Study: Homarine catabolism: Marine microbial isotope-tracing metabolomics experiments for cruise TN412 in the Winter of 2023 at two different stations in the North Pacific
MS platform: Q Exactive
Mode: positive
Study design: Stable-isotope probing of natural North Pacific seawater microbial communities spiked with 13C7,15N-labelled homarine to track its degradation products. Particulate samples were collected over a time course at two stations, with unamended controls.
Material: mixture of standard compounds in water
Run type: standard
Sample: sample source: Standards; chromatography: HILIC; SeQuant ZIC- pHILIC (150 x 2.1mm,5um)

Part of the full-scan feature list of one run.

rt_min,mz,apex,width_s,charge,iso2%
3.89,503.092,5.7e4,8,-,-
3.89,106.066,5.2e4,23,-,-
3.90,87.056,2.2e5,4,-,-
3.90,103.087,1.2e5,4,-,-
3.90,89.071,1.1e5,4,-,-
3.92,463.197,1.1e5,27,-,-
3.92,212.033,7.8e4,59,-,-
3.92,142.086,6.3e4,18,-,-
3.92,198.185,5.1e4,19,-,-
3.93,119.036,1.9e5,29,-,-
3.93,123.092,8.5e4,18,-,-
3.95,116.071,6.0e4,20,-,-
3.95,97.040,5.5e4,15,-,-
3.96,176.092,7.7e4,25,-,-
3.96,77.039,5.1e4,6,-,-
3.96,253.152,3.9e4,11,-,-
3.98,153.139,5.7e4,21,-,-
3.98,227.180,3.2e4,12,-,-
3.99,112.421,6.6e4,8,-,-
3.99,118.033,3.7e4,13,-,-
4.01,235.137,4.1e4,11,-,-
4.06,420.145,5.0e4,9,-,-
4.06,67.042,3.5e4,31,-,-
4.06,334.944,3.1e4,11,-,-
4.07,149.082,2.2e5,5,-,-
4.07,89.071,2.2e5,4,-,-
4.07,113.071,2.0e5,4,-,-
4.07,128.082,1.9e5,4,-,-
4.07,166.098,1.7e5,4,-,-
4.07,103.087,1.6e5,5,-,-
4.07,127.087,1.6e5,5,-,-
4.07,138.066,1.6e5,4,-,-
4.07,165.114,1.5e5,4,-,-
4.07,109.076,1.2e5,5,-,-
4.07,100.051,1.2e5,11,-,-
4.07,114.066,1.1e5,5,-,-
4.07,195.123,1.0e5,6,-,-
4.07,195.088,1.0e5,5,-,-
4.07,141.051,9.2e4,4,-,-
4.07,188.092,8.8e4,8,-,-
4.07,232.119,8.7e4,14,-,-
4.07,99.092,7.0e4,4,-,-
4.07,144.077,6.5e4,5,-,-
4.07,233.113,5.4e4,5,-,-
4.07,84.045,5.2e4,15,-,-
4.07,107.061,4.5e4,7,-,-
4.07,95.044,4.1e4,7,-,-
4.07,141.102,4.1e4,12,-,-
4.07,82.014,4.0e4,51,-,-
4.07,257.152,4.0e4,6,-,-
4.07,127.050,3.9e4,16,-,-
4.07,69.045,3.7e4,6,-,-
4.07,204.087,3.5e4,14,-,-
4.09,201.088,1.5e5,24,-,-
4.10,139.988,4.3e4,19,-,-
4.12,354.099,5.1e4,17,-,-
4.13,128.071,4.7e4,24,-,-
4.13,88.048,2.9e4,6,-,-
4.13,164.136,2.8e4,15,-,-
4.15,492.324,4.7e4,67,-,-
4.16,108.081,3.1e4,10,-,-
4.16,111.807,2.7e4,8,-,-
4.16,193.002,2.6e4,23,-,-
4.18,112.062,3.2e4,12,-,-
4.18,114.113,2.9e4,12,-,-
4.19,115.095,3.9e4,16,-,-
4.19,260.165,3.1e4,9,-,-
4.19,369.135,3.0e4,12,-,-
4.21,292.014,1.5e5,126,-,-
4.21,82.053,3.1e4,15,-,-
4.22,102.034,3.6e4,12,-,-
4.22,384.358,3.4e4,16,-,-
4.22,96.045,3.2e4,12,-,-
4.24,152.047,3.1e4,24,-,-
4.25,212.074,5.1e4,9,-,-
4.25,399.109,3.3e4,16,-,-
4.25,73.065,3.3e4,35,-,-
4.25,93.045,2.8e4,10,-,-
4.25,77.039,2.6e4,27,-,-
4.27,223.977,1.6e5,162,-,-
4.27,168.946,6.4e4,45,-,-
4.27,340.268,3.7e4,10,-,-
4.27,420.146,3.5e4,29,-,-
4.27,122.097,3.2e4,13,-,-
4.27,340.349,2.7e4,5,-,-
4.27,227.175,2.6e4,17,-,-
4.27,215.088,2.5e4,15,-,-
4.28,315.301,5.1e4,24,-,-
4.28,166.975,4.0e4,41,-,-
4.28,137.082,3.7e4,8,-,-
4.28,196.133,3.6e4,15,-,-
4.28,88.048,2.7e4,16,-,-
4.28,171.138,2.6e4,11,-,-
4.30,115.076,4.1e4,18,-,-
4.30,207.106,3.6e4,21,-,-
4.31,223.096,4.0e4,26,-,-
4.31,109.102,3.6e4,17,-,-
4.31,217.089,3.2e4,7,-,-
4.33,95.019,3.6e4,49,-,-
4.33,112.024,3.4e4,46,-,-
